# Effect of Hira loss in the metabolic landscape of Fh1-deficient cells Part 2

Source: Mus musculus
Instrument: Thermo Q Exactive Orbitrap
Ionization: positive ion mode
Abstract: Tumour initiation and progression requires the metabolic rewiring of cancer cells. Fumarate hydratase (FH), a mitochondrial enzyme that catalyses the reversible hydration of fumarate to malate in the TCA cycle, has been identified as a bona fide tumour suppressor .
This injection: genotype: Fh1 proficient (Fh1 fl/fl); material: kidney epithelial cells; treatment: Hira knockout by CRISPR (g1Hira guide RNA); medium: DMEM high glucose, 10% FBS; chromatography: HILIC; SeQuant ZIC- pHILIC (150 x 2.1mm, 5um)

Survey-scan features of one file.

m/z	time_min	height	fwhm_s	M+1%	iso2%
144.081	5.27	3.2e5	22	-	-
156.138	5.27	9.6e4	49	-	-
146.060	5.29	6.9e5	19	15	-
409.187	5.29	4.3e5	14	29	-
132.081	5.29	4.0e5	18	-	-
227.079	5.29	3.9e5	15	14	-
443.229	5.29	2.0e5	18	-	-
111.055	5.29	1.8e5	86	-	-
170.060	5.29	1.4e5	19	-	-
431.169	5.29	1.4e5	13	-	-
438.167	5.29	1.1e5	16	-	-
587.307	5.29	9.6e4	14	-	-
118.065	5.31	3.6e5	19	-	-
460.149	5.31	2.6e5	20	-	-
216.066	5.31	2.4e5	63	-	-
257.124	5.31	1.5e5	27	-	-
206.095	5.31	1.5e5	5	-	-
246.124	5.31	1.4e5	15	-	-
452.657	5.31	1.1e5	11	-	-
139.073	5.31	1.1e5	10	-	-
218.092	5.31	9.5e4	15	-	-
143.073	5.31	9.4e4	14	-	-
157.061	5.33	3.8e5	27	-	-
199.105	5.33	2.3e5	15	-	-
404.236	5.33	2.0e5	124	-	-
138.055	5.33	1.7e5	32	-	-
157.076	5.33	9.5e4	15	-	-
228.098	5.35	2.8e5	30	-	-
223.108	5.37	8.4e5	20	20	-
401.195	5.37	1.5e5	67	-	-
175.086	5.37	1.4e5	9	-	-
212.078	5.37	1.4e5	21	-	-
219.076	5.37	1.1e5	14	-	-
212.013	5.37	1.0e5	15	-	-
139.050	5.39	9.5e5	20	-	-
212.124	5.39	1.0e5	16	-	-
206.095	5.39	1.0e5	10	-	-
128.071	5.41	1.3e5	56	-	-
428.156	5.41	1.1e5	19	-	-
217.068	5.43	1.2e5	16	-	-
316.162	5.43	1.0e5	40	-	-
486.281	5.48	1.5e5	46	-	-
427.154	5.50	2.0e5	52	-	-
134.081	5.50	1.3e5	18	-	-
129.102	5.50	1.2e5	34	-	-
477.310	5.50	1.1e5	57	-	-
277.199	5.50	9.5e4	43	-	-
322.154	5.50	9.3e4	40	-	-
204.134	5.52	2.0e5	29	-	-
200.172	5.54	1.6e5	87	-	-
425.214	5.54	1.1e5	33	-	-
455.180	5.54	1.0e5	16	-	-
205.118	5.56	5.0e5	24	-	-
266.074	5.56	1.2e5	16	-	-
405.172	5.56	1.0e5	49	-	-
315.158	5.58	7.6e5	49	-	-
88.076	5.58	6.5e5	23	-	-
112.051	5.58	3.6e5	18	-	-
342.202	5.58	2.4e5	57	-	-
256.165	5.58	1.7e5	67	-	-
477.163	5.58	1.4e5	18	-	-
177.054	5.58	1.3e5	59	-	-
98.984	5.60	6.3e5	11	-	-
182.048	5.60	2.9e5	22	-	-
210.134	5.60	2.1e5	34	-	-
190.050	5.60	1.1e5	54	-	-
147.076	5.62	1.5e5	53	-	-
276.119	5.65	1.6e5	32	-	-
280.165	5.65	1.2e5	21	-	-
186.076	5.65	1.1e5	30	-	-
405.200	5.67	1.6e5	44	-	-
261.144	5.69	1.0e6	43	-	-
126.136	5.71	9.2e5	6	-	-
148.097	5.73	8.5e5	24	8	-
204.087	5.73	2.4e5	61	-	-
105.074	5.73	2.1e5	71	-	-
114.091	5.77	1.1e6	66	-	-
88.076	5.79	6.0e5	9	-	-
212.127	5.79	2.1e5	13	-	-
212.066	5.79	1.4e5	14	-	-
212.059	5.79	1.2e5	20	-	-
262.148	5.79	1.1e5	34	-	-
167.111	5.81	1.3e5	19	-	-
101.107	5.81	9.4e4	62	-	-
116.107	5.84	1.5e5	52	-	-
455.167	5.84	1.4e5	23	-	-
150.058	5.86	5.1e5	23	-	-
158.081	5.86	1.9e5	69	-	-
384.221	5.86	1.0e5	27	-	-
98.984	5.88	5.5e5	8	-	-
195.088	5.88	5.0e5	49	-	-
444.087	5.88	3.9e5	28	-	-
212.081	5.88	2.1e5	38	-	-
212.012	5.88	1.5e5	21	-	-
158.118	5.88	1.0e5	29	-	-
210.113	5.88	9.9e4	52	-	-
88.076	5.90	5.6e5	11	-	-
118.081	5.90	2.9e5	18	-	-
118.081	5.90	1.4e5	8	-	-
166.072	5.92	3.8e5	19	-	-
537.166	5.92	1.3e5	52	-	-
283.127	5.92	1.1e5	34	-	-
155.107	5.92	9.6e4	56	-	-
446.084	5.94	3.8e5	29	21	-
244.079	5.94	3.3e5	35	-	-
760.584	5.94	2.6e5	33	-	-
118.097	5.94	1.5e5	13	-	-
212.181	5.94	1.5e5	23	-	-
377.195	5.94	1.4e5	14	-	-
172.110	5.94	1.2e5	26	-	-
433.283	5.94	1.2e5	63	-	-
224.113	5.94	1.1e5	24	-	-
245.150	5.94	1.0e5	54	-	-
130.086	5.96	1.1e6	10	8	-
329.174	5.96	2.8e5	28	-	-
118.121	5.96	2.2e5	19	-	-
118.051	5.96	1.6e5	26	-	-
188.054	5.96	1.2e5	13	-	-
126.131	5.96	1.2e5	19	-	-
196.080	5.98	2.9e5	134	-	-
203.139	5.98	2.6e5	23	-	-
422.184	5.98	2.5e5	30	-	-
468.162	5.98	1.4e5	19	-	-
144.102	5.98	1.1e5	24	-	-
396.169	5.98	1.0e5	18	-	-
264.159	5.98	1.0e5	28	-	-
159.113	6.00	1.0e6	21	-	-
500.296	6.00	5.7e5	30	-	-
520.311	6.00	2.5e5	29	-	-
162.050	6.00	2.2e5	16	-	-
422.238	6.00	1.8e5	25	-	-
410.184	6.00	1.8e5	26	-	-
421.200	6.00	1.6e5	19	-	-
733.555	6.00	1.4e5	15	-	-
448.081	6.00	1.3e5	26	-	-
306.181	6.00	1.3e5	26	-	-
118.100	6.00	1.1e5	9	-	-
464.249	6.02	3.1e5	29	-	-
270.148	6.02	2.2e5	18	-	-
191.111	6.02	1.9e5	96	-	-
758.568	6.02	1.7e5	33	-	-
177.087	6.02	1.6e5	33	-	-
786.599	6.02	1.5e5	34	-	-
187.108	6.02	1.1e5	11	-	-
318.155	6.02	1.0e5	24	-	-
137.079	6.02	9.5e4	62	-	-
228.123	6.04	6.6e5	33	16	-
96.081	6.04	2.8e5	20	-	-
80.049	6.04	1.4e5	26	-	-
264.124	6.04	1.2e5	5	-	-
128.141	6.07	3.8e5	20	-	-
257.074	6.07	3.4e5	18	-	-
430.255	6.07	2.5e5	25	-	-
357.202	6.07	1.4e5	19	-	-
122.096	6.07	1.3e5	18	-	-
179.128	6.07	9.4e4	20	-	-
224.128	6.07	9.3e4	13	-	-
118.073	6.09	2.1e5	13	-	-
170.100	6.09	1.2e5	5	-	-
336.180	6.09	1.1e5	40	-	-
373.138	6.09	1.0e5	24	-	-
160.116	6.09	9.5e4	11	-	-
167.163	6.11	7.7e5	20	-	-
73.065	6.11	1.4e5	87	-	-
118.100	6.11	1.4e5	14	-	-
220.182	6.11	1.2e5	5	-	-
244.118	6.11	1.1e5	6	-	-
509.350	6.11	9.7e4	15	-	-
118.090	6.13	3.5e5	23	-	-
501.300	6.13	1.9e5	28	-	-
151.112	6.13	9.5e4	15	-	-
130.159	6.15	7.2e5	24	-	-
171.090	6.15	1.9e5	23	-	-
118.092	6.15	1.8e5	15	-	-
103.125	6.15	1.7e5	18	-	-
109.076	6.15	1.3e5	28	-	-
154.086	6.15	1.2e5	49	-	-
468.389	6.15	1.2e5	5	-	-
246.133	6.15	1.1e5	78	-	-
419.184	6.15	9.5e4	8	-	-
364.268	6.17	8.7e5	23	19	-
118.083	6.17	3.3e5	8	-	-
508.347	6.17	3.1e5	20	-	-
505.221	6.17	2.7e5	26	-	-
384.179	6.17	2.0e5	34	-	-
761.586	6.17	1.8e5	13	-	-
337.224	6.17	1.3e5	18	-	-
380.173	6.17	1.1e5	30	-	-
405.190	6.17	1.1e5	11	-	-
521.335	6.17	1.0e5	16	-	-
98.984	6.19	5.7e5	24	-	-
88.076	6.19	5.3e5	14	-	-
381.180	6.19	2.9e5	23	13	-
118.098	6.19	2.1e5	6	-	-
212.124	6.19	2.0e5	13	-	-
127.133	6.19	1.9e5	15	-	-
126.151	6.19	1.7e5	9	-	-
452.137	6.19	1.7e5	21	-	-
126.098	6.19	1.3e5	13	-	-
240.170	6.19	1.3e5	23	-	-
186.222	6.19	1.2e5	11	-	-
122.071	6.19	1.1e5	14	-	-
165.102	6.19	1.1e5	6	-	-
126.176	6.19	1.0e5	19	-	-
125.071	6.21	2.2e5	13	-	-
79.125	6.21	2.1e5	20	-	-
212.081	6.21	1.9e5	20	-	-
454.134	6.21	1.7e5	24	-	-
212.009	6.21	1.4e5	26	-	-
438.305	6.21	1.2e5	8	-	-
126.097	6.21	1.1e5	19	-	-
70.065	6.23	3.3e5	6	-	-
160.097	6.23	1.9e5	26	-	-
472.299	6.23	1.7e5	11	-	-
528.361	6.23	1.4e5	16	-	-
445.666	6.23	1.1e5	18	-	-
117.067	6.28	1.6e5	8	-	-
147.076	6.28	1.4e5	8	-	-
212.178	6.28	1.1e5	25	-	-
70.065	6.30	1.1e6	4	-	-
244.094	6.30	8.9e5	29	-	-
218.113	6.30	1.3e5	16	-	-
550.708	6.30	1.3e5	23	-	-
403.162	6.30	1.1e5	10	-	-
88.076	6.32	5.2e5	16	-	-
192.074	6.32	4.2e5	29	-	-
116.036	6.32	2.5e5	5	-	-
245.150	6.32	1.1e5	11	-	-
95.060	6.34	2.9e5	170	-	-
112.087	6.34	1.6e5	8	-	-
427.154	6.36	1.9e5	11	-	-
185.128	6.36	1.4e5	24	-	-
164.136	6.36	1.2e5	13	-	-
320.243	6.38	9.4e4	8	-	-
614.483	6.40	9.3e4	8	-	-
371.122	6.42	1.9e5	16	-	-
84.064	6.42	1.9e5	130	-	-
163.053	6.42	1.5e5	13	-	-
657.253	6.42	1.2e5	9	-	-
116.035	6.44	9.5e5	19	-	-
156.102	6.44	3.0e5	26	-	-
116.053	6.44	2.9e5	13	-	-
355.186	6.44	1.0e5	9	-	-
116.056	6.46	5.7e5	13	-	-
116.052	6.46	1.8e5	6	-	-
443.074	6.46	1.7e5	20	-	-
122.096	6.46	1.6e5	24	-	-
222.170	6.48	1.6e5	90	-	-
116.057	6.51	9.7e5	21	-	-
116.076	6.51	9.5e5	29	-	-
498.281	6.51	6.4e5	31	-	-
98.984	6.51	6.1e5	15	-	-
462.233	6.51	2.5e5	33	-	-
519.298	6.51	2.3e5	14	-	-
237.169	6.51	1.8e5	13	-	-
108.081	6.51	1.5e5	26	-	-
275.258	6.51	1.5e5	4	-	-
115.095	6.51	1.3e5	15	-	-
420.222	6.51	1.2e5	19	-	-
506.347	6.51	1.2e5	21	-	-
90.091	6.53	5.1e5	52	-	-
98.060	6.53	1.6e5	18	-	-
309.148	6.55	5.2e5	35	-	-
208.162	6.55	2.0e5	13	-	-
368.166	6.55	1.6e5	9	-	-
79.021	6.57	9.9e5	91	-	-
354.202	6.57	8.6e5	35	-	-
124.087	6.57	8.2e5	40	-	-
138.053	6.57	6.0e5	20	-	-
329.154	6.57	2.6e5	20	-	-
231.134	6.59	9.5e5	19	-	-
116.084	6.59	8.2e5	14	-	-
116.077	6.59	5.7e5	16	-	-
88.076	6.59	5.4e5	16	-	-
160.034	6.59	3.5e5	26	-	-
446.065	6.59	2.8e5	31	-	-
499.284	6.59	1.8e5	31	-	-
116.058	6.61	1.1e6	18	-	-
116.064	6.61	7.8e5	19	-	-
116.079	6.61	7.4e5	16	-	-
445.072	6.61	1.9e5	26	-	-
343.186	6.61	1.3e5	26	-	-
518.296	6.63	5.1e5	31	-	-
101.071	6.63	2.0e5	8	-	-
286.176	6.63	1.7e5	10	-	-
180.159	6.63	1.5e5	102	-	-
116.104	6.65	8.5e5	14	-	-
158.100	6.65	2.3e5	15	-	-
253.116	6.65	1.9e5	24	-	-
337.982	6.65	1.3e5	23	-	-
453.046	6.65	1.2e5	13	-	-
116.060	6.67	7.8e5	15	-	-
116.038	6.67	6.2e5	6	-	-
335.985	6.67	1.5e5	14	-	-
355.186	6.67	1.4e5	8	-	-
98.984	6.69	4.7e5	5	-	-
116.093	6.69	2.1e5	20	-	-
125.107	6.69	1.2e5	50	-	-
282.119	6.72	3.1e5	24	11	-
355.206	6.72	1.5e5	23	-	-
202.180	6.72	1.5e5	8	-	-
444.068	6.74	8.6e5	33	-	-
442.071	6.74	8.5e5	33	-	-
116.098	6.74	1.5e5	21	-	-
549.071	6.74	1.3e5	9	-	-
310.151	6.74	1.2e5	11	-	-
116.087	6.76	3.3e5	13	-	-
107.070	6.76	1.8e5	47	-	-
428.239	6.76	1.7e5	14	-	-
608.385	6.76	1.6e5	48	-	-
209.069	6.76	1.3e5	8	-	-
447.160	6.76	1.3e5	8	-	-
87.044	6.76	1.2e5	11	-	-
214.253	6.76	9.3e4	8	-	-
116.106	6.78	3.2e5	8	-	-
138.066	6.78	1.6e5	51	-	-
187.107	6.78	1.3e5	5	-	-
760.583	6.78	1.2e5	6	-	-
150.112	6.78	1.2e5	6	-	-
185.128	6.78	1.1e5	40	-	-
156.138	6.78	1.1e5	58	-	-
117.068	6.80	7.3e5	13	-	-
98.983	6.82	4.9e5	9	-	-
190.050	6.84	1.2e5	36	-	-
254.994	6.84	1.0e5	28	-	-
113.107	6.84	9.6e4	15	-	-
143.081	6.84	9.5e4	50	-	-
114.092	6.88	1.1e6	35	-	-
146.081	6.88	6.0e5	9	-	-
134.081	6.90	7.8e5	10	-	-
88.076	6.93	5.9e5	14	-	-
118.122	6.93	1.9e5	16	-	-
127.087	6.95	1.5e5	56	-	-
405.200	6.95	1.1e5	24	-	-
129.066	6.95	1.1e5	13	-	-
370.233	6.95	9.6e4	36	-	-
116.067	6.97	2.1e5	8	-	-
203.103	6.99	2.0e5	50	-	-
486.281	6.99	1.3e5	16	-	-
245.150	6.99	1.1e5	15	-	-
405.172	6.99	1.0e5	14	-	-
146.081	7.01	9.9e5	8	8	-
298.097	7.01	2.4e5	49	-	-
342.202	7.01	1.8e5	24	-	-
212.066	7.01	1.2e5	9	-	-
139.050	7.01	9.7e4	26	-	-
134.081	7.03	9.7e5	9	6	-
276.196	7.03	4.8e5	59	-	-
244.129	7.03	2.8e5	40	-	-
250.988	7.03	1.1e5	20	-	-
503.123	7.05	1.8e5	29	-	-
222.170	7.05	1.3e5	46	-	-
151.032	7.05	9.5e4	38	-	-
423.183	7.07	1.1e6	18	14	8
98.984	7.07	6.0e5	15	-	-
88.076	7.07	4.7e5	8	-	-
401.195	7.07	2.0e5	15	-	-
322.154	7.07	1.0e5	14	-	-
114.091	7.09	1.1e6	39	-	-
172.133	7.09	1.1e5	48	-	-
163.053	7.09	1.0e5	26	-	-
382.200	7.11	2.0e5	20	-	-
147.076	7.14	1.6e5	53	-	-
280.165	7.14	1.2e5	26	-	-
109.076	7.14	9.4e4	30	-	-
315.158	7.16	7.3e5	26	12	-
292.035	7.16	3.4e5	38	-	-
294.032	7.16	1.3e5	28	-	-
174.033	7.16	1.0e5	24	-	-
349.994	7.16	9.3e4	24	-	-
98.984	7.18	5.6e5	8	-	-
212.008	7.18	1.7e5	15	-	-
212.078	7.20	1.9e5	19	-	-
212.070	7.20	1.3e5	19	-	-
335.174	7.20	1.1e5	19	-	-
128.071	7.22	5.1e5	9	-	-
153.139	7.22	1.6e5	16	-	-
212.135	7.24	1.1e5	11	-	-
760.583	7.24	1.1e5	25	-	-
212.103	7.26	6.1e5	45	-	-
332.185	7.26	2.6e5	56	30	-
212.078	7.28	1.5e5	12	-	-
98.984	7.30	6.2e5	5	-	-
122.077	7.30	1.9e5	20	-	-
125.071	7.30	1.1e5	12	-	-
180.102	7.30	9.6e4	6	-	-
426.164	7.30	9.5e4	10	-	-
128.071	7.32	8.3e5	6	-	-
210.170	7.32	1.1e5	44	-	-
394.352	7.32	1.1e5	11	-	-
88.076	7.34	4.4e5	10	-	-
136.112	7.34	2.2e5	187	-	-
162.076	7.34	1.1e5	7	-	-
167.107	7.34	1.1e5	10	-	-
432.201	7.34	1.1e5	17	-	-
110.060	7.34	1.1e5	17	-	-
142.948	7.34	9.7e4	12	-	-
401.247	7.36	1.8e5	48	-	-
384.221	7.36	1.6e5	45	-	-
184.073	7.36	1.5e5	38	-	-
